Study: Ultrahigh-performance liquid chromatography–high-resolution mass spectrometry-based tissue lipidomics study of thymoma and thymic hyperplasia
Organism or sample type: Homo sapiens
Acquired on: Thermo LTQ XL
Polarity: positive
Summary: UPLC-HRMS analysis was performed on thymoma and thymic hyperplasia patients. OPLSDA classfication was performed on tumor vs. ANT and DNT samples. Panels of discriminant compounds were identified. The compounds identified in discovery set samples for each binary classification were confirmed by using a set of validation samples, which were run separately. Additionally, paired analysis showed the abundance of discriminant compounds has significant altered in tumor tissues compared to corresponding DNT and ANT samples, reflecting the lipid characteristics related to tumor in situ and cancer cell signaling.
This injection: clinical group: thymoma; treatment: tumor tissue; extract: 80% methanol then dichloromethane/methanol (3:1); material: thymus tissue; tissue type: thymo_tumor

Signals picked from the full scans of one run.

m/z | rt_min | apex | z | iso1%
789.452 | 9.49 | 1.4e4 | 3 | 88
786.513 | 9.50 | 9.8e4 | 1 | 75
196.652 | 9.50 | 8.0e4 | - | -
786.417 | 9.50 | 5.5e4 | 2 | 56
196.867 | 9.50 | 5.2e4 | - | -
786.791 | 9.50 | 4.7e4 | 1 | 63
786.889 | 9.50 | 3.5e4 | 2 | 58
790.623 | 9.50 | 3.5e4 | - | -
786.292 | 9.50 | 3.4e4 | 2 | 132
174.913 | 9.50 | 3.2e4 | - | -
785.604 | 9.50 | 3.1e4 | 2 | 53
429.223 | 9.50 | 2.0e4 | - | -
786.138 | 9.50 | 1.7e4 | - | -
780.235 | 9.50 | 1.6e4 | - | -
786.019 | 9.50 | 1.6e4 | - | -
789.498 | 9.50 | 1.5e4 | - | -
786.362 | 9.52 | 4.5e4 | 2 | 61
786.327 | 9.52 | 4.4e4 | 2 | 85
786.831 | 9.52 | 4.0e4 | 1 | 58
787.506 | 9.52 | 3.9e4 | 2 | 51
786.213 | 9.52 | 3.0e4 | 1 | 63
786.196 | 9.52 | 2.3e4 | - | -
787.920 | 9.52 | 2.3e4 | - | -
787.113 | 9.52 | 2.1e4 | 3 | 160
786.180 | 9.52 | 2.0e4 | - | -
821.579 | 9.52 | 1.9e4 | - | -
787.095 | 9.52 | 1.9e4 | 3 | 123
785.934 | 9.52 | 1.5e4 | - | -
787.480 | 9.53 | 5.3e4 | 1 | 21
196.777 | 9.53 | 5.1e4 | - | -
786.254 | 9.53 | 3.0e4 | - | -
787.858 | 9.53 | 2.2e4 | 1 | 64
785.999 | 9.53 | 1.7e4 | - | -
786.090 | 9.53 | 1.6e4 | - | -
788.753 | 9.53 | 1.6e4 | 2 | 108
787.962 | 9.53 | 1.4e4 | 2 | 125
787.665 | 9.55 | 7.8e4 | 1 | 36
786.315 | 9.55 | 4.1e4 | 1 | 30
786.205 | 9.55 | 2.5e4 | 1 | 74
787.911 | 9.55 | 2.4e4 | 1 | 65
787.807 | 9.55 | 2.4e4 | - | -
786.171 | 9.55 | 2.3e4 | 1 | 64
786.230 | 9.55 | 2.2e4 | - | -
786.114 | 9.55 | 2.1e4 | 1 | 78
792.665 | 9.55 | 2.0e4 | - | -
780.606 | 9.55 | 2.0e4 | - | -
787.014 | 9.55 | 1.9e4 | 3 | 103
787.940 | 9.55 | 1.9e4 | - | -
824.551 | 9.55 | 1.7e4 | - | -
787.288 | 9.55 | 1.5e4 | - | -
788.132 | 9.55 | 1.4e4 | 3 | 124
787.554 | 9.56 | 7.6e4 | 1 | 71
273.493 | 9.56 | 3.5e4 | - | -
786.271 | 9.56 | 2.9e4 | - | -
787.879 | 9.56 | 2.4e4 | 1 | 36
787.149 | 9.56 | 2.3e4 | 3 | 157
787.051 | 9.56 | 2.3e4 | 1 | 66
786.148 | 9.56 | 2.2e4 | 1 | 68
786.188 | 9.56 | 2.2e4 | - | -
429.230 | 9.56 | 2.0e4 | - | -
786.105 | 9.56 | 1.8e4 | - | -
787.977 | 9.56 | 1.8e4 | 2 | 65
903.569 | 9.56 | 1.6e4 | - | -
791.608 | 9.56 | 1.4e4 | - | -
196.903 | 9.57 | 3.4e4 | - | -
787.448 | 9.57 | 2.4e4 | 3 | 140
788.725 | 9.57 | 2.1e4 | - | -
786.165 | 9.57 | 2.0e4 | 1 | 74
787.027 | 9.57 | 1.8e4 | - | -
787.201 | 9.57 | 1.6e4 | - | -
197.153 | 9.57 | 1.6e4 | - | -
786.038 | 9.57 | 1.6e4 | - | -
788.735 | 9.57 | 1.5e4 | 3 | 101
786.496 | 9.59 | 9.8e4 | 1 | 41
824.611 | 9.59 | 6.7e4 | 1 | 49
786.430 | 9.59 | 5.1e4 | - | -
786.352 | 9.59 | 3.3e4 | 2 | 95
198.747 | 9.59 | 3.1e4 | - | -
692.519 | 9.59 | 2.3e4 | 1 | 33
787.899 | 9.59 | 2.1e4 | 1 | 76
789.250 | 9.59 | 2.0e4 | 3 | 92
786.965 | 9.59 | 2.0e4 | 3 | 71
965.757 | 9.59 | 1.8e4 | - | -
786.056 | 9.59 | 1.6e4 | 3 | 209
787.707 | 9.60 | 4.6e4 | - | -
786.301 | 9.60 | 3.3e4 | 1 | 43
786.902 | 9.60 | 2.8e4 | 3 | 83
786.262 | 9.60 | 2.7e4 | - | -
198.749 | 9.60 | 2.3e4 | - | -
786.935 | 9.60 | 2.3e4 | - | -
787.388 | 9.60 | 2.1e4 | 3 | 198
786.999 | 9.60 | 2.1e4 | 3 | 72
786.972 | 9.60 | 2.1e4 | - | -
787.376 | 9.60 | 1.6e4 | - | -
790.174 | 9.60 | 1.5e4 | - | -
787.339 | 9.60 | 1.4e4 | - | -
756.553 | 9.62 | 2.7e4 | 1 | 56
787.824 | 9.62 | 1.9e4 | - | -
797.586 | 9.62 | 1.8e4 | - | -
787.067 | 9.62 | 1.8e4 | - | -
786.751 | 9.63 | 6.3e4 | 1 | 52
786.446 | 9.63 | 5.5e4 | - | -
196.863 | 9.63 | 4.4e4 | - | -
764.558 | 9.63 | 2.8e4 | 1 | 52
786.982 | 9.63 | 1.7e4 | 1 | 76
564.544 | 9.65 | 1.3e5 | 1 | 31
541.536 | 9.65 | 2.5e4 | - | -
786.220 | 9.65 | 2.1e4 | 1 | 45
786.955 | 9.65 | 2.1e4 | - | -
198.753 | 9.65 | 2.0e4 | - | -
787.037 | 9.65 | 1.5e4 | - | -
841.574 | 9.66 | 7.6e4 | 1 | 31
788.659 | 9.66 | 2.0e4 | - | -
809.648 | 9.69 | 6.8e4 | 1 | 48
540.532 | 9.69 | 5.9e4 | - | -
795.587 | 9.69 | 3.3e4 | - | -
787.521 | 9.69 | 2.9e4 | - | -
794.995 | 9.69 | 1.6e4 | - | -
728.601 | 9.69 | 1.5e4 | - | -
721.545 | 9.69 | 1.5e4 | - | -
788.677 | 9.69 | 1.5e4 | - | -
760.621 | 9.69 | 1.4e4 | - | -
660.554 | 9.71 | 1.2e5 | 1 | 32
198.750 | 9.71 | 2.5e4 | - | -
172.685 | 9.71 | 1.5e4 | - | -
786.855 | 9.71 | 1.5e4 | - | -
751.603 | 9.72 | 7.6e4 | 1 | 27
786.676 | 9.72 | 7.0e4 | - | -
769.535 | 9.74 | 7.2e4 | - | -
768.630 | 9.74 | 3.2e4 | - | -
710.570 | 9.74 | 3.0e4 | - | -
796.634 | 9.74 | 3.0e4 | - | -
196.868 | 9.75 | 4.4e4 | - | -
787.664 | 9.75 | 3.2e4 | - | -
768.650 | 9.75 | 2.5e4 | 1 | 50
794.969 | 9.75 | 1.7e4 | - | -
628.506 | 9.75 | 1.6e4 | - | -
798.595 | 9.77 | 2.9e4 | - | -
768.444 | 9.77 | 2.2e4 | - | -
769.487 | 9.77 | 2.1e4 | - | -
627.520 | 9.77 | 2.0e4 | - | -
172.797 | 9.77 | 1.4e4 | - | -
768.504 | 9.78 | 5.4e4 | 1 | 52
787.639 | 9.78 | 4.8e4 | 1 | 22
170.680 | 9.78 | 4.7e4 | - | -
769.599 | 9.78 | 3.6e4 | - | -
768.672 | 9.78 | 2.8e4 | - | -
768.426 | 9.78 | 2.2e4 | - | -
786.565 | 9.80 | 1.4e5 | - | -
768.610 | 9.80 | 4.6e4 | 1 | 45
196.869 | 9.80 | 4.2e4 | - | -
192.141 | 9.80 | 2.8e4 | - | -
846.632 | 9.80 | 1.8e4 | 1 | 75
627.505 | 9.81 | 2.4e4 | - | -
794.536 | 9.81 | 2.1e4 | - | -
627.511 | 9.81 | 1.9e4 | - | -
758.605 | 9.81 | 1.5e4 | 1 | 53
794.605 | 9.81 | 1.4e4 | - | -
653.516 | 9.83 | 1.5e4 | 1 | 66
170.792 | 9.84 | 6.0e4 | - | -
170.681 | 9.84 | 5.9e4 | - | -
786.688 | 9.84 | 2.4e4 | - | -
884.519 | 9.86 | 1.6e4 | 1 | 51
786.569 | 9.87 | 5.9e4 | - | -
790.531 | 9.87 | 2.0e4 | 1 | 46
799.599 | 9.87 | 1.4e4 | - | -
768.486 | 9.89 | 4.5e4 | - | -
627.494 | 9.89 | 2.3e4 | - | -
769.625 | 9.89 | 2.2e4 | - | -
768.690 | 9.89 | 1.9e4 | - | -
769.589 | 9.90 | 6.9e4 | - | -
820.581 | 9.90 | 3.8e4 | - | -
628.515 | 9.90 | 1.9e4 | - | -
797.641 | 9.90 | 1.5e4 | - | -
776.614 | 9.92 | 1.0e5 | 1 | 41
590.559 | 9.92 | 6.9e4 | 1 | 41
628.498 | 9.92 | 2.4e4 | - | -
852.644 | 9.92 | 1.9e4 | 1 | 69
768.661 | 9.92 | 1.7e4 | - | -
526.290 | 9.92 | 1.6e4 | - | -
759.572 | 9.92 | 1.5e4 | - | -
784.583 | 9.93 | 1.1e5 | 1 | 45
782.602 | 9.93 | 1.3e4 | 1 | 33
888.643 | 9.95 | 6.0e4 | 1 | 52
146.164 | 9.95 | 4.4e4 | - | -
635.617 | 9.95 | 1.8e4 | - | -
502.290 | 9.95 | 1.5e4 | - | -
609.602 | 9.96 | 2.9e4 | 1 | 36
768.507 | 9.96 | 2.7e4 | - | -
862.628 | 9.98 | 9.4e4 | 1 | 41
711.573 | 9.98 | 1.5e4 | - | -
758.568 | 9.99 | 3.1e4 | - | -
836.642 | 10.01 | 1.7e4 | - | -
872.648 | 10.01 | 1.5e4 | - | -
174.159 | 10.02 | 1.8e4 | - | -
802.572 | 10.04 | 2.3e4 | - | -
836.572 | 10.04 | 1.4e4 | - | -
718.601 | 10.05 | 3.3e4 | 1 | 35
721.581 | 10.07 | 3.5e4 | - | -
813.687 | 10.07 | 2.4e4 | - | -
812.663 | 10.08 | 9.4e4 | - | -
718.610 | 10.08 | 1.4e4 | - | -
552.533 | 10.10 | 2.0e4 | 1 | 29
839.611 | 10.10 | 1.6e4 | - | -
111.091 | 10.10 | 1.4e4 | - | -
812.527 | 10.11 | 4.8e4 | 1 | 38
836.644 | 10.11 | 3.5e4 | - | -
836.580 | 10.11 | 2.5e4 | 1 | 52
813.414 | 10.11 | 1.4e4 | - | -
688.194 | 10.13 | 2.2e4 | - | -
836.657 | 10.13 | 2.1e4 | - | -
814.664 | 10.13 | 2.0e4 | - | -
812.318 | 10.13 | 1.9e4 | 2 | 109
813.694 | 10.14 | 5.4e4 | - | -
815.315 | 10.14 | 1.5e4 | - | -
812.950 | 10.14 | 1.5e4 | - | -
812.230 | 10.14 | 1.5e4 | - | -
812.727 | 10.16 | 4.7e4 | 1 | 47
812.498 | 10.16 | 4.4e4 | - | -
196.864 | 10.16 | 3.9e4 | - | -
813.531 | 10.16 | 3.5e4 | - | -
812.767 | 10.16 | 3.2e4 | 1 | 63
198.749 | 10.16 | 2.6e4 | - | -
908.617 | 10.16 | 2.4e4 | - | -
812.556 | 10.17 | 8.5e4 | 1 | 56
796.609 | 10.17 | 6.4e4 | - | -
812.707 | 10.17 | 4.8e4 | - | -
835.597 | 10.17 | 2.3e4 | - | -
841.636 | 10.17 | 2.0e4 | - | -
812.340 | 10.17 | 1.8e4 | - | -
794.988 | 10.17 | 1.7e4 | - | -
812.889 | 10.17 | 1.5e4 | 2 | 76
812.516 | 10.19 | 4.5e4 | 1 | 54
812.481 | 10.19 | 4.4e4 | 1 | 43
812.455 | 10.19 | 3.9e4 | 1 | 47
812.464 | 10.19 | 3.3e4 | 2 | 51
812.757 | 10.19 | 2.8e4 | 1 | 60
813.745 | 10.19 | 2.5e4 | - | -
198.751 | 10.19 | 2.2e4 | - | -
812.831 | 10.19 | 1.9e4 | 1 | 49
812.272 | 10.19 | 1.7e4 | - | -
814.846 | 10.19 | 1.7e4 | - | -
928.581 | 10.19 | 1.6e4 | - | -
812.912 | 10.19 | 1.5e4 | - | -
812.307 | 10.19 | 1.5e4 | 1 | 62
813.290 | 10.19 | 1.4e4 | - | -
196.861 | 10.20 | 3.7e4 | - | -
744.512 | 10.20 | 3.1e4 | - | -
812.394 | 10.20 | 2.6e4 | 2 | 71
812.411 | 10.20 | 2.2e4 | 3 | 153
812.863 | 10.20 | 2.0e4 | - | -
429.231 | 10.20 | 1.5e4 | - | -
812.292 | 10.20 | 1.5e4 | - | -
750.588 | 10.22 | 5.4e4 | - | -
203.156 | 10.22 | 4.8e4 | 2 | 17
744.620 | 10.22 | 2.8e4 | 1 | 32
273.493 | 10.22 | 2.5e4 | - | -
203.407 | 10.22 | 2.3e4 | - | -
812.351 | 10.22 | 2.1e4 | 2 | 110
203.281 | 10.22 | 1.9e4 | - | -
813.051 | 10.22 | 1.7e4 | - | -
813.755 | 10.22 | 1.7e4 | - | -
813.804 | 10.22 | 1.6e4 | - | -
814.700 | 10.22 | 1.5e4 | - | -
812.338 | 10.22 | 1.4e4 | 2 | 152
813.589 | 10.23 | 1.1e5 | - | -
840.634 | 10.23 | 1.0e5 | - | -
813.706 | 10.23 | 4.3e4 | - | -
815.641 | 10.23 | 3.9e4 | - | -
834.593 | 10.23 | 3.6e4 | - | -
772.574 | 10.23 | 3.3e4 | - | -
744.487 | 10.23 | 2.3e4 | - | -
812.278 | 10.23 | 1.9e4 | - | -
744.628 | 10.23 | 1.8e4 | 1 | 48
198.754 | 10.23 | 1.8e4 | - | -
812.361 | 10.23 | 1.7e4 | 2 | 136
812.261 | 10.23 | 1.5e4 | - | -
812.932 | 10.23 | 1.4e4 | 2 | 99
797.608 | 10.23 | 1.3e4 | - | -
813.071 | 10.23 | 1.3e4 | 3 | 82
812.667 | 10.25 | 1.3e5 | 1 | 37
813.668 | 10.25 | 7.6e4 | 1 | 30
812.472 | 10.25 | 2.9e4 | 3 | 90
812.404 | 10.25 | 2.3e4 | 3 | 141
812.367 | 10.25 | 2.3e4 | 2 | 97
812.327 | 10.25 | 2.0e4 | - | -
812.217 | 10.25 | 1.4e4 | 1 | 65
604.499 | 10.25 | 1.4e4 | - | -
744.601 | 10.26 | 4.6e4 | - | -
198.746 | 10.26 | 2.2e4 | - | -
812.385 | 10.26 | 2.1e4 | - | -
834.609 | 10.26 | 1.4e4 | - | -
771.571 | 10.28 | 1.2e5 | - | -
745.613 | 10.28 | 2.9e4 | - | -
812.420 | 10.28 | 2.5e4 | 2 | 64
813.850 | 10.28 | 1.5e4 | - | -
603.502 | 10.29 | 3.1e4 | - | -
812.794 | 10.29 | 2.3e4 | 1 | 73
813.533 | 10.29 | 1.8e4 | - | -
727.545 | 10.29 | 1.6e4 | - | -
774.643 | 10.29 | 1.4e4 | - | -
812.507 | 10.31 | 5.0e4 | - | -
812.732 | 10.31 | 4.1e4 | 1 | 59
812.428 | 10.31 | 2.7e4 | - | -
186.141 | 10.31 | 1.5e4 | - | -
812.878 | 10.32 | 1.4e4 | - | -
813.656 | 10.34 | 8.3e4 | 1 | 22
813.548 | 10.34 | 2.7e4 | - | -
813.574 | 10.35 | 7.8e4 | - | -
782.567 | 10.35 | 4.0e4 | 1 | 55
812.705 | 10.35 | 3.3e4 | - | -
603.512 | 10.35 | 2.8e4 | 1 | 59
726.541 | 10.35 | 2.7e4 | - | -
745.521 | 10.35 | 2.4e4 | - | -
744.498 | 10.35 | 1.9e4 | 1 | 53
774.632 | 10.37 | 2.3e4 | 1 | 54
766.533 | 10.37 | 1.8e4 | - | -
795.003 | 10.37 | 1.4e4 | - | -
591.564 | 10.38 | 2.1e4 | - | -
720.553 | 10.38 | 1.6e4 | - | -
824.611 | 10.41 | 5.5e4 | 1 | 63
603.495 | 10.41 | 2.3e4 | - | -
850.628 | 10.41 | 1.6e4 | - | -
812.555 | 10.43 | 3.3e4 | - | -
720.646 | 10.44 | 1.4e4 | - | -
746.662 | 10.46 | 2.7e4 | - | -
746.540 | 10.46 | 2.2e4 | 1 | 45
774.578 | 10.47 | 2.3e4 | 1 | 39
721.621 | 10.47 | 1.5e4 | - | -
746.633 | 10.49 | 6.9e4 | - | -
721.573 | 10.49 | 2.1e4 | - | -
186.653 | 10.53 | 1.6e4 | - | -
102.127 | 10.55 | 1.3e5 | - | -
746.582 | 10.55 | 1.0e5 | - | -
812.582 | 10.55 | 3.1e4 | 1 | 46
639.493 | 10.55 | 2.3e4 | 1 | 43
829.674 | 10.55 | 2.0e4 | 1 | 45
746.527 | 10.55 | 1.9e4 | - | -
747.635 | 10.56 | 3.7e4 | - | -
747.577 | 10.56 | 3.5e4 | - | -
720.615 | 10.56 | 3.2e4 | - | -
720.562 | 10.56 | 2.7e4 | - | -
196.870 | 10.56 | 2.4e4 | - | -
768.584 | 10.56 | 1.8e4 | - | -
746.516 | 10.58 | 1.5e4 | - | -
746.563 | 10.59 | 5.1e4 | - | -
720.623 | 10.59 | 2.2e4 | 1 | 40
196.874 | 10.59 | 1.9e4 | - | -
132.101 | 10.61 | 6.7e4 | - | -
655.467 | 10.62 | 1.5e4 | 1 | 63
747.652 | 10.62 | 1.4e4 | - | -
764.556 | 10.64 | 1.5e4 | 1 | 63
746.648 | 10.66 | 2.3e4 | 1 | 36
786.580 | 10.66 | 1.8e4 | - | -
754.572 | 10.67 | 1.3e5 | 1 | 39
196.866 | 10.67 | 1.8e4 | - | -
746.639 | 10.69 | 6.0e4 | 1 | 48
660.583 | 10.69 | 1.7e4 | 1 | 45
797.587 | 10.69 | 1.5e4 | - | -
635.616 | 10.72 | 1.6e4 | 1 | 57
660.527 | 10.72 | 1.4e4 | 1 | 36
770.602 | 10.73 | 1.3e5 | 1 | 39
780.588 | 10.73 | 2.9e4 | 1 | 60
681.482 | 10.73 | 2.5e4 | - | -
814.556 | 10.73 | 1.6e4 | - | -
784.615 | 10.73 | 1.4e4 | 1 | 42
810.598 | 10.75 | 1.5e5 | 1 | 42
121.122 | 10.75 | 1.4e5 | - | -
662.557 | 10.75 | 5.5e4 | - | -
824.638 | 10.75 | 5.3e4 | - | -
665.508 | 10.75 | 2.9e4 | - | -
817.574 | 10.76 | 1.7e4 | 1 | 31
747.640 | 10.76 | 1.6e4 | - | -
480.306 | 10.76 | 1.6e4 | - | -
524.538 | 10.78 | 9.0e4 | 1 | 32
502.496 | 10.78 | 3.3e4 | - | -
796.655 | 10.78 | 1.9e4 | 1 | 49
714.601 | 10.80 | 1.0e5 | 1 | 41
596.596 | 10.80 | 9.2e4 | - | -
820.581 | 10.83 | 5.5e4 | 1 | 50
746.585 | 10.83 | 2.6e4 | - | -
597.598 | 10.84 | 3.3e4 | 1 | 21
797.571 | 10.84 | 1.5e4 | - | -
612.554 | 10.86 | 4.3e4 | 1 | 36
826.628 | 10.86 | 3.3e4 | - | -
888.643 | 10.86 | 2.4e4 | 1 | 50
676.527 | 10.86 | 2.0e4 | 1 | 40
528.511 | 10.86 | 1.8e4 | - | -
436.340 | 10.86 | 1.5e4 | - | -
849.652 | 10.87 | 8.2e4 | 1 | 26
802.619 | 10.87 | 2.3e4 | 1 | 24
816.570 | 10.91 | 3.3e4 | - | -
801.617 | 10.94 | 1.1e5 | - | -
550.554 | 10.95 | 5.4e4 | - | -
797.587 | 10.95 | 4.4e4 | 1 | 22
196.868 | 10.95 | 2.0e4 | - | -
146.165 | 10.97 | 5.3e4 | - | -
862.627 | 10.97 | 3.6e4 | 1 | 54
753.526 | 10.97 | 2.4e4 | - | -
838.668 | 11.00 | 5.9e4 | 1 | 49
